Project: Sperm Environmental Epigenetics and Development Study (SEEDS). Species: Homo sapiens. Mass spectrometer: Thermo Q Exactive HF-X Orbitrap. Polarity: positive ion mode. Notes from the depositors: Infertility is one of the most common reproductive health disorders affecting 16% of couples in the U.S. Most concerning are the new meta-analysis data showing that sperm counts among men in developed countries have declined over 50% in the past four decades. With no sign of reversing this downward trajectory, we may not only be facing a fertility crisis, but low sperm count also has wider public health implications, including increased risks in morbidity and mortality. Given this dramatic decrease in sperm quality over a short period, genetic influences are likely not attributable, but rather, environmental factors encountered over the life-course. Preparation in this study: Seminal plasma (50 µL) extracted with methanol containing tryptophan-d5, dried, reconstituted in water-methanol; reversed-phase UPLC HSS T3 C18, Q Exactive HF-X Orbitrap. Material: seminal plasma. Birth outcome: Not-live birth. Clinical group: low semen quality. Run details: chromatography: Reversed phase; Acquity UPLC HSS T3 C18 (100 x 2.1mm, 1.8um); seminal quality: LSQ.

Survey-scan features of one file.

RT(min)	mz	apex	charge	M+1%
9.35	134.996	6.2e6	-	-
9.35	347.183	6.2e6	1	19
9.35	307.190	4.4e6	-	-
9.35	289.180	2.4e6	-	-
9.35	423.146	2.1e6	-	-
9.35	825.934	1.7e6	2	51
9.35	482.311	1.3e6	-	-
9.35	273.185	1.3e6	-	-
9.35	225.164	8.8e5	-	-
9.37	444.238	3.3e6	-	-
9.40	807.591	5.8e6	-	-
9.40	807.992	4.7e6	-	-
9.40	415.264	3.3e6	2	52
9.40	406.259	3.1e6	2	39
9.40	385.219	1.2e6	-	-
9.40	430.275	1.1e6	-	-
9.40	388.248	8.6e5	-	-
9.42	166.985	1.9e7	-	-
9.42	389.193	1.8e7	1	21
9.42	247.173	1.0e7	-	-
9.42	450.285	7.9e6	1	28
9.42	811.410	3.8e6	2	95
9.42	649.329	3.7e6	1	12
9.42	496.270	3.6e6	1	32
9.42	811.159	2.5e6	-	-
9.42	649.128	2.4e6	1	44
9.42	397.253	1.4e6	2	57
9.45	134.996	6.7e6	-	-
9.45	811.661	4.6e6	2	53
9.45	649.530	4.4e6	-	-
9.45	649.731	3.2e6	-	-
9.45	649.932	2.4e6	-	-
9.45	430.259	1.7e6	-	-
9.45	407.768	7.4e5	-	-
9.47	807.390	2.5e6	-	-
9.47	136.076	6.5e5	-	-
9.50	313.180	2.1e7	1	20
9.50	465.332	1.2e7	-	-
9.50	295.169	7.8e6	1	20
9.50	807.791	6.0e6	-	-
9.50	419.174	3.3e6	-	-
9.50	808.192	3.3e6	-	-
9.50	393.165	2.1e6	-	-
9.50	434.139	2.0e6	-	-
9.50	277.159	2.0e6	-	-
9.50	435.147	1.5e6	1	44
9.50	405.158	9.3e5	-	-
9.52	492.307	2.2e7	-	-
9.52	243.174	4.2e6	-	-
9.52	95.086	4.0e6	-	-
9.52	129.070	3.8e6	-	-
9.52	187.112	3.3e6	-	-
9.52	201.127	3.1e6	-	-
9.52	161.096	3.1e6	-	-
9.52	173.096	2.8e6	-	-
9.52	171.117	2.6e6	-	-
9.52	149.096	2.6e6	-	-
9.52	215.107	2.5e6	-	-
9.52	128.062	2.5e6	-	-
9.52	253.158	2.4e6	-	-
9.52	143.086	2.4e6	-	-
9.52	159.117	2.3e6	-	-
9.52	115.054	2.1e6	-	-
9.52	155.086	2.0e6	-	-
9.52	233.117	2.0e6	-	-
9.52	147.080	2.0e6	-	-
9.52	246.165	1.8e6	-	-
9.52	167.107	1.7e6	-	-
9.52	439.232	1.7e6	-	-
9.52	109.065	1.5e6	-	-
9.52	141.070	1.5e6	-	-
9.52	175.112	1.5e6	-	-
9.52	183.117	1.2e6	-	-
9.52	207.138	1.1e6	-	-
9.52	97.065	9.8e5	-	-
9.52	163.112	8.8e5	-	-
9.54	407.174	2.5e7	1	20
9.54	279.174	1.1e7	1	24
9.54	423.146	1.0e7	1	19
9.54	395.240	9.7e6	-	-
9.54	261.185	8.4e6	1	18
9.54	287.200	7.0e6	-	-
9.54	271.169	6.8e6	-	-
9.54	231.138	6.6e6	-	-
9.54	189.091	6.5e6	-	-
9.54	289.180	6.4e6	-	-
9.54	273.185	6.1e6	-	-
9.54	269.190	5.6e6	-	-
9.54	404.128	5.6e6	-	-
9.54	91.054	5.5e6	-	-
9.54	263.200	4.8e6	-	-
9.54	255.174	4.8e6	-	-
9.54	413.191	4.2e6	1	23
9.54	131.086	4.1e6	-	-
9.54	97.800	3.7e6	-	-
9.54	145.101	3.5e6	-	-
9.54	405.136	3.4e6	-	-
9.54	105.070	3.1e6	-	-
9.54	169.101	2.8e6	-	-
9.54	203.107	2.8e6	-	-
9.54	117.070	2.6e6	-	-
9.54	217.122	2.5e6	-	-
9.54	119.086	2.2e6	-	-
9.54	207.101	2.2e6	-	-
9.54	157.101	2.2e6	-	-
9.54	185.096	2.0e6	-	-
9.54	199.112	1.9e6	-	-
9.54	307.190	1.8e6	-	-
9.54	245.190	1.8e6	-	-
9.54	171.080	1.8e6	-	-
9.54	205.122	1.7e6	-	-
9.54	145.065	1.6e6	-	-
9.54	94.041	1.6e6	-	-
9.54	421.270	1.6e6	-	-
9.54	133.101	1.5e6	-	-
9.54	121.101	1.5e6	-	-
9.54	229.122	1.5e6	-	-
9.54	107.086	1.5e6	-	-
9.54	107.049	1.4e6	-	-
9.54	398.261	1.3e6	-	-
9.54	121.065	1.3e6	-	-
9.54	93.070	1.3e6	-	-
9.54	416.774	1.1e6	-	-
9.54	291.195	1.0e6	-	-
9.54	95.049	8.4e5	-	-
9.56	303.199	3.7e6	-	-
9.56	516.296	3.0e6	1	29
9.56	490.290	2.7e6	-	-
9.56	430.275	1.4e6	-	-
9.56	538.278	1.2e6	-	-
9.56	247.169	1.1e6	-	-
9.56	551.333	7.0e5	-	-
9.59	317.211	1.9e7	1	23
9.59	353.232	1.8e7	1	23
9.59	335.221	1.6e7	1	22
9.59	299.200	9.7e6	-	-
9.59	409.190	5.7e6	-	-
9.61	514.280	4.0e6	-	-
9.61	165.089	1.1e6	-	-
9.61	471.806	6.5e5	-	-
9.63	416.272	2.0e6	-	-
9.63	436.330	8.5e5	-	-
9.66	163.977	2.3e7	-	-
9.66	166.985	2.0e7	-	-
9.66	132.958	1.4e7	-	-
9.66	134.997	7.0e6	-	-
9.66	496.269	2.2e6	-	-
9.66	191.104	1.8e6	-	-
9.66	746.485	1.6e6	-	-
9.66	88.968	7.3e5	-	-
9.68	280.178	3.1e6	-	-
9.68	719.861	9.4e5	3	131
9.71	403.211	2.0e7	1	25
9.71	461.214	1.9e7	1	24
9.71	385.201	8.6e6	1	21
9.71	863.832	5.2e6	1	14
9.71	864.033	4.7e6	-	-
9.71	863.631	3.9e6	1	46
9.71	864.234	3.9e6	-	-
9.71	367.190	2.7e6	-	-
9.71	864.434	2.7e6	-	-
9.71	863.431	2.2e6	-	-
9.71	477.180	1.9e6	-	-
9.71	443.204	1.5e6	-	-
9.71	155.107	1.5e6	-	-
9.71	744.469	1.4e6	-	-
9.71	357.206	1.4e6	-	-
9.71	419.206	1.3e6	1	26
9.71	237.110	1.1e6	-	-
9.71	483.196	9.2e5	-	-
9.71	720.362	8.9e5	-	-
9.71	459.199	7.5e5	-	-
9.71	349.179	7.5e5	-	-
9.71	401.196	7.0e5	-	-
9.73	554.333	3.3e6	1	32
9.73	463.316	1.6e6	-	-
9.73	720.028	1.4e6	-	-
9.73	339.195	9.6e5	-	-
9.76	281.190	2.4e7	-	-
9.76	409.189	2.3e7	1	22
9.76	415.206	6.4e6	-	-
9.76	291.195	6.2e6	-	-
9.76	552.317	5.8e6	1	35
9.76	259.169	5.3e6	-	-
9.76	407.151	4.7e6	-	-
9.76	187.112	4.6e6	-	-
9.76	171.117	4.3e6	-	-
9.76	145.101	4.3e6	-	-
9.76	98.304	3.5e6	-	-
9.76	427.162	2.6e6	-	-
9.76	199.112	2.5e6	-	-
9.76	169.101	2.4e6	-	-
9.76	155.086	2.3e6	-	-
9.76	109.065	1.6e6	-	-
9.76	375.214	1.6e6	-	-
9.76	462.285	1.4e6	-	-
9.76	231.138	1.2e6	-	-
9.76	195.117	1.2e6	-	-
9.76	547.313	9.6e5	-	-
9.76	489.806	9.1e5	2	47
